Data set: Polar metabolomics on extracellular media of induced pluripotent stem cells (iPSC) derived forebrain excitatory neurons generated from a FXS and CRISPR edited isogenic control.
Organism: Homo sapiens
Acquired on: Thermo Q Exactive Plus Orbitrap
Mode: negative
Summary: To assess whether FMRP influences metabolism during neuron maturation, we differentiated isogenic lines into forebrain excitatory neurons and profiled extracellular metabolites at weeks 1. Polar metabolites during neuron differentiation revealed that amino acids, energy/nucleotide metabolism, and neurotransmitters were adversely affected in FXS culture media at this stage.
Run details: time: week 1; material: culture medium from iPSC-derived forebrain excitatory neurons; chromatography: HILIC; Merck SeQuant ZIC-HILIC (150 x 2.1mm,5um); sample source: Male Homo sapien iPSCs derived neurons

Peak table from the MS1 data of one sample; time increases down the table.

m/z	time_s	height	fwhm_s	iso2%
108.019	533	2.0e5	15	-
117.020	533	9.7e4	10	-
120.019	533	9.2e4	9	-
96.976	533	8.8e4	200	-
191.093	533	8.0e4	9	-
169.051	533	7.9e4	25	-
160.062	533	7.9e4	10	-
131.081	533	7.9e4	12	-
94.003	533	7.8e4	9	-
161.082	533	7.6e4	10	-
155.035	533	7.6e4	9	-
135.030	533	7.5e4	12	-
146.054	533	7.2e4	15	-
178.061	533	7.0e4	10	-
135.067	533	7.0e4	13	-
162.078	533	6.8e4	10	-
191.057	533	6.7e4	9	-
184.007	533	6.3e4	15	-
140.045	533	6.1e4	15	-
217.073	533	5.6e4	10	-
182.046	533	5.4e4	4	-
199.985	533	5.3e4	23	-
153.030	533	5.3e4	9	-
176.082	533	5.2e4	9	-
154.068	533	4.9e4	7	-
149.054	533	4.7e4	7	-
215.093	533	4.6e4	10	-
185.046	533	4.6e4	13	-
94.040	533	4.6e4	9	-
170.046	533	4.6e4	9	-
137.046	533	4.6e4	9	-
143.035	533	4.6e4	10	-
104.024	533	4.6e4	6	-
98.035	533	4.5e4	12	-
148.062	533	4.5e4	10	-
122.071	533	4.1e4	4	-
79.029	533	4.1e4	9	-
172.051	533	4.1e4	13	-
203.057	533	4.1e4	12	-
94.037	533	4.0e4	48	-
201.089	533	4.0e4	23	-
197.082	533	3.9e4	12	-
149.035	533	3.9e4	15	-
212.057	533	3.7e4	10	-
227.105	533	3.7e4	10	-
219.088	533	3.4e4	7	-
180.077	533	3.4e4	25	-
231.088	533	3.3e4	4	-
271.095	533	3.2e4	4	-
215.068	533	3.0e4	7	-
88.039	534	2.5e5	28	-
132.867	534	2.5e5	6	-
147.029	534	1.1e5	16	-
468.130	534	7.8e4	4	-
110.043	534	5.0e4	12	-
264.073	534	4.7e4	13	-
115.029	534	3.9e4	6	-
232.925	534	3.8e4	36	-
90.026	534	3.5e4	13	-
100.003	534	3.4e4	12	-
167.107	534	3.1e4	23	-
189.041	534	3.1e4	7	-
174.088	536	5.2e4	13	-
188.093	536	4.0e4	26	-
220.084	536	3.1e4	8	-
132.029	537	1.2e5	15	-
76.003	537	5.0e4	7	-
155.045	537	3.8e4	7	-
190.061	537	3.5e4	10	-
115.050	537	3.3e4	26	-
210.019	539	4.7e4	28	-
91.049	539	4.3e4	13	-
91.039	539	3.1e4	7	-
123.901	540	3.3e4	16	-
192.051	543	7.8e4	57	-
173.957	543	4.6e4	31	-
240.871	543	4.3e4	32	-
158.126	543	3.9e4	36	-
194.042	544	4.0e4	19	-
117.055	544	3.3e4	6	-
74.992	546	1.6e5	36	-
194.905	546	7.6e4	32	-
196.935	546	3.6e4	20	-
154.946	547	1.5e5	32	-
156.942	547	9.1e4	28	-
216.036	547	6.8e4	32	-
142.040	547	6.5e4	10	-
282.009	547	4.0e4	20	-
172.070	547	3.8e4	12	-
197.083	547	3.7e4	9	-
250.012	547	3.2e4	26	-
220.083	547	3.1e4	3	-
78.958	547	3.0e4	13	-
316.065	548	4.3e4	13	-
232.083	549	5.2e4	14	7
76.990	549	3.1e4	38	-
234.035	550	4.2e4	25	-
134.046	552	2.6e5	19	-
134.071	552	9.6e4	9	-
203.057	552	5.7e4	9	-
137.046	552	5.1e4	12	-
148.961	552	4.6e4	25	-
212.057	552	4.5e4	12	-
108.032	552	4.4e4	9	-
140.965	552	4.3e4	28	-
187.073	552	4.0e4	7	-
218.068	552	4.0e4	9	-
182.056	552	3.8e4	6	-
117.045	552	3.6e4	17	-
115.014	552	3.6e4	6	-
222.078	552	3.5e4	3	-
238.870	552	3.3e4	29	-
117.018	553	1.8e5	15	-
190.017	553	1.2e5	20	-
122.966	553	5.2e4	33	-
296.038	553	3.6e4	13	-
174.954	553	3.6e4	25	-
211.999	553	3.4e4	13	-
162.959	555	1.1e5	28	-
180.957	555	6.7e4	25	-
112.984	555	3.5e4	36	-
262.908	555	3.4e4	19	-
202.945	555	3.0e4	10	-
103.002	556	1.2e5	22	-
222.915	556	4.7e4	18	-
228.932	556	4.6e4	28	-
134.046	559	2.7e5	7	-
72.992	559	1.5e5	6	-
414.113	559	4.1e4	9	-
278.013	560	1.4e5	10	-
115.014	560	4.1e4	6	-
76.003	560	3.7e4	6	-
180.077	560	3.0e4	10	-
71.012	562	1.5e5	7	-
94.003	562	6.5e4	9	-
168.975	562	3.6e4	7	-
260.999	562	3.6e4	9	-
195.561	562	3.2e4	7	-
393.135	562	3.8e4	13	-
72.992	563	2.5e5	4	-
85.028	563	2.5e5	9	-
370.087	563	8.4e4	11	-
185.046	563	4.2e4	9	-
118.003	563	4.1e4	7	-
406.903	563	3.8e4	12	30
137.046	563	3.8e4	12	-
190.062	563	3.4e4	13	-
219.088	563	3.4e4	10	-
158.054	563	3.0e4	7	-
115.029	563	3.0e4	12	-
321.094	565	7.8e4	12	-
193.021	565	5.6e4	9	-
256.031	565	4.9e4	6	-
215.017	566	8.5e4	38	-
120.011	566	3.9e4	12	-
477.024	566	3.0e4	10	-
239.016	567	2.6e5	13	9
247.031	568	8.3e4	10	-
176.082	568	4.5e4	13	-
217.072	568	4.1e4	13	-
455.042	568	3.6e4	12	-
239.068	568	3.4e4	4	-
222.078	568	3.3e4	4	-
227.107	568	3.0e4	10	-
404.025	568	3.0e4	17	-
154.995	569	8.8e4	38	-
193.059	569	5.0e4	6	-
140.071	569	3.3e4	31	-
193.043	571	2.2e5	9	-
192.947	571	7.9e4	7	-
103.998	571	7.2e4	29	-
91.039	571	4.3e4	29	-
193.023	572	1.4e5	25	-
196.042	572	6.4e4	23	-
211.046	572	4.4e4	19	-
213.186	572	3.5e4	19	-
86.032	572	3.4e4	22	-
87.007	574	2.1e5	10	-
94.003	574	1.9e5	10	-
158.046	574	1.7e5	19	-
150.030	574	1.4e5	13	-
134.071	574	1.4e5	13	-
135.030	574	1.3e5	19	-
225.089	574	1.2e5	3	-
193.121	574	1.0e5	23	-
160.062	574	1.0e5	20	-
147.030	574	9.9e4	15	-
241.084	574	7.8e4	4	-
226.073	574	7.0e4	7	-
135.019	574	6.7e4	16	-
243.100	574	6.4e4	3	-
172.051	574	6.3e4	6	-
230.104	574	6.3e4	3	-
151.062	574	6.1e4	19	-
147.055	574	5.8e4	17	-
193.016	574	5.6e4	19	-
229.084	574	5.5e4	7	-
244.084	574	5.1e4	4	-
188.093	574	4.9e4	28	-
215.093	574	4.8e4	13	-
